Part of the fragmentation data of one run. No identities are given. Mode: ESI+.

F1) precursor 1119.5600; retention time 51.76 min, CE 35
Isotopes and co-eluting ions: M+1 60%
mzs: [657.1741,741.5525,820.0232,859.6053,892.7843,903.8694,987.8831,1053.7070,1076.6414,1090.9734]
intensities: [478,920,605,1000,996,640,884,540,649,542]

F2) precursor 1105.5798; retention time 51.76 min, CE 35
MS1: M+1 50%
mzs: [642.2427,675.7499,739.3728,746.5654,836.7778,965.5465,973.5476,1048.2156,1087.2474,1089.6716]
intensities: [713,822,382,436,645,460,547,562,1000,555]

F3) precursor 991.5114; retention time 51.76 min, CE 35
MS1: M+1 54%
mzs: [707.6525,731.2563,732.2247,843.4838,915.8485,933.9552,942.8076,949.8000,972.9248,973.7429]
intensities: [473,534,546,499,919,1000,678,547,721,604]

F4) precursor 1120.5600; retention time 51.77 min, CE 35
mzs: [695.6942,704.7449,767.7140,851.5338,870.2057,905.4077,948.5392,953.3109,961.7684,1038.1387]
intensities: [724,487,491,821,512,516,583,809,455,1000]

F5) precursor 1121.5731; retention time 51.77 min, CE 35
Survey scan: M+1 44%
mzs: [618.7057,639.2863,862.4424,914.4896,971.1067,990.0237,1041.8022,1047.4255,1056.1543,1103.8665]
intensities: [697,568,559,833,550,1000,912,646,728,558]

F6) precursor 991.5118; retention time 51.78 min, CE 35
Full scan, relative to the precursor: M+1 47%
mzs: [601.3265,633.7365,775.7723,859.8807,878.1283,889.0997,919.8622,953.8423,973.0040,973.6725]
intensities: [896,833,739,923,617,575,666,722,1000,736]

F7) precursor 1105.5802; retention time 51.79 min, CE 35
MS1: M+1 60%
mzs: [692.3580,813.1499,914.8848,974.6929,1001.0861,1024.2823,1055.9847,1059.6990,1079.2468,1083.1870]
intensities: [524,480,445,740,953,757,1000,468,538,498]

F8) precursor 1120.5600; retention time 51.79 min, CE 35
mzs: [583.4596,700.3049,857.7371,888.3571,908.5253,1030.8562,1062.1178,1075.7438,1076.8490,1102.8236]
intensities: [657,657,732,790,708,595,777,721,630,1000]

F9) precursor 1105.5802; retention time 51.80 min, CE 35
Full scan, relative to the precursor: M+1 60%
mzs: [691.3669,762.1876,801.3118,828.8644,845.0586,888.3650,968.6824,1044.4160,1045.1267,1049.8397]
intensities: [236,242,174,264,179,299,301,248,1000,333]

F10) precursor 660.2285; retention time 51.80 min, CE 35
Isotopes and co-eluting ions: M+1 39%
mzs: [270.0664,285.1255,528.4323,642.2437]
intensities: [55,1000,35,27]

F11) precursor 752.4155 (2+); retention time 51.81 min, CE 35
mzs: [550.3519,620.5629,637.4856,711.2744,735.3271,859.2448,935.4648,1079.8196,1085.5797,1261.8658]
intensities: [241,550,617,266,478,556,1000,345,289,253]

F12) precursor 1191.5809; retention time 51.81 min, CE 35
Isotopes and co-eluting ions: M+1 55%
mzs: [640.0654,655.1031,796.9147,908.9080,918.5435,975.9888,984.7703,1076.0483,1108.3945,1173.7928]
intensities: [607,869,589,596,736,587,443,1000,495,561]

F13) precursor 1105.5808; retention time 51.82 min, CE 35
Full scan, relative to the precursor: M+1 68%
mzs: [834.7289,959.9717,972.4718,974.7731,977.8132,1007.7206,1061.6863,1065.7976,1074.3982,1094.8533]
intensities: [514,200,211,294,263,300,260,731,763,1000]

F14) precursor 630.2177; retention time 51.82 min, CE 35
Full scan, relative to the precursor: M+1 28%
mzs: [214.0750,255.0875,256.0725,257.1443,446.2125,500.1740,585.2128,586.2074,613.2072,614.2910]
intensities: [36,972,1000,312,142,97,89,132,237,262]

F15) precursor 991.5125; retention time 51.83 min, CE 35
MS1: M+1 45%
mzs: [627.4503,704.6926,874.1018,894.0432,909.2837,916.4385,919.2373,959.5762,974.1807,975.0377]
intensities: [547,611,894,550,555,835,838,1000,882,739]

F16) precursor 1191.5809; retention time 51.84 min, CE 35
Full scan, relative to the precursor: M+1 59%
mzs: [616.9008,831.5460,928.8248,1026.6317,1032.6660,1044.6456,1059.3691,1065.9894,1104.3215,1125.7836]
intensities: [413,534,396,1000,399,475,451,585,544,729]

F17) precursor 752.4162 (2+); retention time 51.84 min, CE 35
mzs: [587.5283,602.0490,621.4604,724.0398,734.5712,885.2243,892.7542,935.4990,967.5695,1040.7083]
intensities: [779,463,900,801,858,583,1000,609,464,449]

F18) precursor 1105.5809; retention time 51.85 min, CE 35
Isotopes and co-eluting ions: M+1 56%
mzs: [372.9825,650.4762,848.4548,861.3634,889.7072,947.9153,984.5365,991.1411,1025.0709,1032.5796]
intensities: [954,851,691,845,874,686,653,1000,878,833]

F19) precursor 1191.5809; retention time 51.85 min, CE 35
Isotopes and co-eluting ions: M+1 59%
mzs: [711.1705,729.2338,842.5806,911.5377,948.8478,950.3593,1033.7528,1061.4658,1164.4742,1175.4875]
intensities: [534,1000,689,587,735,757,604,543,576,660]

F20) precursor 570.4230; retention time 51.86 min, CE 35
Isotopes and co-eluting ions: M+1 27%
mzs: [213.0655,227.0223,326.1651,340.1542,358.2328,411.1689,439.2116,453.3226,524.4051,552.3209]
intensities: [64,69,276,86,46,269,1000,84,42,263]

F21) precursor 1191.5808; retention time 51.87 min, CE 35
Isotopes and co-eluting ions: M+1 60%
mzs: [522.9849,670.3705,780.6803,980.5697,988.8804,1026.4893,1047.0928,1074.0823,1146.3820,1173.1818]
intensities: [409,347,312,672,306,583,326,1000,301,760]

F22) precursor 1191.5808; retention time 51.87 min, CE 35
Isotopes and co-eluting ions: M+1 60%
mzs: [548.4482,857.0795,886.5883,1018.4958,1023.7006,1077.0544,1089.9832,1118.5372,1135.6107,1156.2787]
intensities: [460,555,1000,579,675,507,510,595,605,581]

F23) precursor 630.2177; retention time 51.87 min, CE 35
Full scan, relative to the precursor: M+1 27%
mzs: [255.0916,256.0591,257.1443,299.1824,446.2667,500.2087,501.2756,586.0912,613.2430,614.2416]
intensities: [1000,830,333,85,227,162,41,123,207,226]

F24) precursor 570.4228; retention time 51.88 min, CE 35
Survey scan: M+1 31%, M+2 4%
mzs: [213.0416,227.0525,281.1465,326.1868,340.1909,358.2699,411.2876,439.1969,453.3004,552.3066]
intensities: [45,58,34,265,114,50,194,1000,64,250]

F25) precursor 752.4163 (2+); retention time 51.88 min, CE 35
mzs: [525.4836,587.4362,621.7340,637.4412,708.7299,734.1865,770.5324,821.8292,829.7856,935.9180]
intensities: [344,349,410,627,400,1000,308,621,569,611]

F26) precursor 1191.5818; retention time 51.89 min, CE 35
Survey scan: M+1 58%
mzs: [767.6024,910.7408,980.8350,1040.2102,1050.9579,1085.3632,1127.2920,1136.9412,1173.7296,1180.5999]
intensities: [535,705,412,424,449,1000,430,465,482,392]

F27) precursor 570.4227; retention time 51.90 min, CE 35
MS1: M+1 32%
mzs: [213.1215,227.0452,281.2058,326.1337,340.2590,358.3218,411.2428,439.2272,453.1751,552.3296]
intensities: [40,47,42,237,104,42,283,1000,81,225]

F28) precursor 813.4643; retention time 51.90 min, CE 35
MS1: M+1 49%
mzs: [457.2470,552.4672,600.5479,630.1273,638.4741,648.6855,682.3118,696.2769,790.9874,795.4332]
intensities: [346,430,347,500,424,398,1000,382,374,670]

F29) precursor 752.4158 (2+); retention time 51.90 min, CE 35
mzs: [425.3439,538.2715,637.2946,729.3298,775.4846,879.1113,935.7546,1035.7854,1061.6387,1079.5879]
intensities: [312,404,270,176,312,120,92,90,111,1000]

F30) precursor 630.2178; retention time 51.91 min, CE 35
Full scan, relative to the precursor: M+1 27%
mzs: [255.0486,256.0510,257.1334,299.2084,387.1736,446.2607,500.2822,585.4988,613.2932,614.1953]
intensities: [1000,878,353,96,79,396,156,100,376,355]

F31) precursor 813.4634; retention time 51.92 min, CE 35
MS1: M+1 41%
mzs: [453.4948,457.4437,630.1785,648.1569,695.4890,699.6977,711.5469,775.1360,777.3668,794.4083]
intensities: [361,421,499,1000,340,308,486,302,368,472]

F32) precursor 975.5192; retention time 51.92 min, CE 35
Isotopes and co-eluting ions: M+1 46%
mzs: [744.1968,828.4308,843.4120,844.4951,852.6245,861.5051,909.0024,909.7094,956.6047,957.5757]
intensities: [308,400,716,461,1000,291,624,440,341,565]

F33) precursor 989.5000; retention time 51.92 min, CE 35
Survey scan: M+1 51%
mzs: [514.3019,642.0585,760.2910,814.1735,824.2726,858.4337,876.2070,901.1062,903.6199,927.2025]
intensities: [990,792,712,859,1000,909,775,957,956,773]

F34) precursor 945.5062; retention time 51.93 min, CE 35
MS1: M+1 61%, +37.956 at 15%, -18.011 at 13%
mzs: [439.4175,764.2071,786.9943,826.7498,830.4283,840.0162,885.0730,901.3469,912.8745,929.3801]
intensities: [417,411,414,435,958,1000,647,427,640,713]

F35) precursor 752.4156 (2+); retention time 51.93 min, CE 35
mzs: [425.4918,437.3559,510.6439,524.3540,538.3803,637.2355,637.8693,734.3571,935.6294,1079.4448]
intensities: [458,167,269,207,1000,410,306,456,200,477]

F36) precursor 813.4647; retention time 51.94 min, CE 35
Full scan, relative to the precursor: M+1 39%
mzs: [439.3467,457.4158,597.2187,606.3937,615.5001,666.8037,682.4919,721.6015,727.2364,795.6686]
intensities: [539,446,371,356,1000,331,430,305,811,342]

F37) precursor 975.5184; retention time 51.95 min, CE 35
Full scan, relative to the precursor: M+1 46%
mzs: [558.2450,727.0475,802.9559,813.6335,852.8118,856.4261,903.6676,912.7886,956.7828,958.3281]
intensities: [435,340,542,406,1000,325,499,456,407,632]

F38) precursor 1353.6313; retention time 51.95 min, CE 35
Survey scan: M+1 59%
mzs: [959.6233,1073.8315,1081.7889,1154.9548,1244.9689,1253.7815,1296.1344,1309.3461,1312.1431,1334.8033]
intensities: [450,507,1000,636,599,875,975,915,943,658]

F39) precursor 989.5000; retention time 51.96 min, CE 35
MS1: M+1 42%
mzs: [550.9321,650.4605,660.6674,750.8529,891.5602,954.0161,970.7009,971.6069,972.8259,974.8523]
intensities: [878,609,837,599,679,736,917,1000,773,588]

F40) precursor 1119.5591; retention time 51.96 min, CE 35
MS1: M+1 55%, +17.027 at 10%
mzs: [596.7118,774.9626,788.6274,949.5836,986.6228,1009.0349,1034.7670,1063.8455,1078.2480,1102.7980]
intensities: [412,441,1000,481,382,647,349,425,415,367]

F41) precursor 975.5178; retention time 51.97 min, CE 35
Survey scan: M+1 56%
mzs: [615.5067,687.3467,744.5656,844.4620,845.8687,861.3695,909.3177,910.0630,953.3809,957.4073]
intensities: [590,932,586,593,672,837,722,1000,580,977]

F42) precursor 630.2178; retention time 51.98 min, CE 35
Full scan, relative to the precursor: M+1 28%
mzs: [214.0605,255.0905,256.1464,340.2270,499.2613,500.2827,584.2304,585.2090,612.2209,613.2242]
intensities: [36,1000,632,27,29,62,38,105,104,229]

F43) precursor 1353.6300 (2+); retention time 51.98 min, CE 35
mzs: [1851.5823,1857.0862,1877.1511,1916.6215,1920.8562,1943.0966,1962.1622,1971.5750,1989.0272,1997.3894]
intensities: [431,973,511,418,1000,631,833,427,436,706]

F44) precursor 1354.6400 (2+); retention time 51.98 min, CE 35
mzs: [1858.5824,1900.5699,1929.3876,1973.8264,1976.5736,1982.5531,1983.4739,1987.3488,1989.8518,1990.7543]
intensities: [1000,297,333,321,264,920,312,427,328,294]

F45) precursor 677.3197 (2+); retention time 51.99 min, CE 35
mzs: [433.2394,511.0309,512.6088,530.4011,545.2449,546.2847,575.1970,596.6344,658.5299,659.4362]
intensities: [391,667,591,533,851,795,717,540,542,1000]

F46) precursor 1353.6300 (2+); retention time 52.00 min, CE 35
mzs: [1758.9169,1919.0160,1935.1656,1949.2869,1969.0450,1972.9392,1981.4435,1985.3630,1992.2457,1995.4069]
intensities: [159,181,137,244,1000,194,299,358,410,687]

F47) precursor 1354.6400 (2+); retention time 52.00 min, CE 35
mzs: [1862.2346,1869.4098,1921.8573,1932.4880,1934.9769,1961.0173,1978.2936,1984.8698,1993.0746,1996.6942]
intensities: [353,679,748,601,797,286,1000,334,703,438]

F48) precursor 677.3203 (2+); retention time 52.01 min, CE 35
mzs: [412.2439,511.4501,545.2798,546.2262,559.3137,610.0419,658.5665,659.4288,753.0322,956.7739]
intensities: [545,771,1000,686,789,469,702,809,495,560]

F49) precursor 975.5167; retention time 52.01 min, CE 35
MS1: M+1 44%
mzs: [426.4132,444.3545,828.8752,844.7590,845.5385,853.9874,863.6951,867.1063,894.7855,959.3788]
intensities: [445,435,755,1000,491,385,412,434,667,427]

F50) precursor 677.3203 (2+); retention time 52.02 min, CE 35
mzs: [545.2070,546.2369,564.6476,590.3760,633.4795,650.8151,659.4874,714.5204,827.5078,1059.1912]
intensities: [440,622,428,471,460,413,1000,589,646,428]

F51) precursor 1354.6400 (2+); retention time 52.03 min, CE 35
mzs: [1752.5203,1797.6604,1896.3927,1917.4276,1928.5260,1960.9205,1968.7115,1980.7255,1982.7638,1988.9137]
intensities: [126,121,231,102,85,83,1000,142,86,214]

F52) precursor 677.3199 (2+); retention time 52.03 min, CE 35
mzs: [446.3362,511.1525,545.2900,546.4542,560.3629,564.5856,636.0501,658.4391,659.3585,779.5309]
intensities: [293,601,1000,374,393,235,245,573,912,383]

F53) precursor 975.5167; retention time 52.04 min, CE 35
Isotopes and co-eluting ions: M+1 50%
mzs: [731.5358,817.0914,828.1436,845.5449,860.5842,879.6396,910.7971,940.1642,947.1314,958.6231]
intensities: [636,1000,783,748,672,777,855,906,628,793]

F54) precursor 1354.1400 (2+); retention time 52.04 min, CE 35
mzs: [1892.8141,1928.5477,1936.2726,1950.4052,1954.6515,1967.3083,1967.9763,1979.9686,1992.3512,1998.6075]
intensities: [504,577,214,901,504,206,459,1000,568,438]

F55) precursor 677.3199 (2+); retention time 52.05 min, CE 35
mzs: [530.0754,545.6314,546.5292,564.4061,588.4636,659.4096,739.6555,768.1384,786.3605,795.8661]
intensities: [233,379,310,248,258,1000,206,201,214,191]

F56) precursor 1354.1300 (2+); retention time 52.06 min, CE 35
mzs: [1882.2272,1909.2081,1937.5719,1964.1925,1969.6761,1970.9923,1972.8470,1984.2844,1989.8038,1997.7844]
intensities: [144,207,770,229,303,293,534,274,1000,198]

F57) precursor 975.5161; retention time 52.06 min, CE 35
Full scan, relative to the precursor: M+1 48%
mzs: [688.4639,811.4035,860.9173,861.7875,910.6601,947.5486,955.3818,958.5747,959.2750,960.9345]
intensities: [1000,584,513,565,829,742,502,809,762,473]

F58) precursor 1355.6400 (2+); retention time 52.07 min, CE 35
mzs: [1894.8240,1898.3832,1916.3927,1932.1190,1978.4623,1981.8186,1988.3450,1989.3358,1995.9594,1999.7283]
intensities: [202,208,307,128,1000,521,257,219,146,174]

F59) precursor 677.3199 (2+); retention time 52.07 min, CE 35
mzs: [394.3519,512.3697,546.2547,562.2791,564.6479,633.4935,659.3782,660.3458,748.9783,927.6017]
intensities: [409,526,948,426,466,596,1000,530,328,540]

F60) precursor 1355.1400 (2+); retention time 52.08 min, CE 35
mzs: [1860.8785,1881.5295,1908.9128,1918.5316,1962.8634,1966.6083,1970.2538,1976.1077,1984.6550,1992.1410]
intensities: [211,268,184,837,182,157,1000,193,278,218]

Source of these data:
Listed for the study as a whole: food metagenome, blank sample
Mass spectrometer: LTQ-FT (Thermo Fisher Scientific)
Run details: organism: food metagenome; food: Natto
Dataset: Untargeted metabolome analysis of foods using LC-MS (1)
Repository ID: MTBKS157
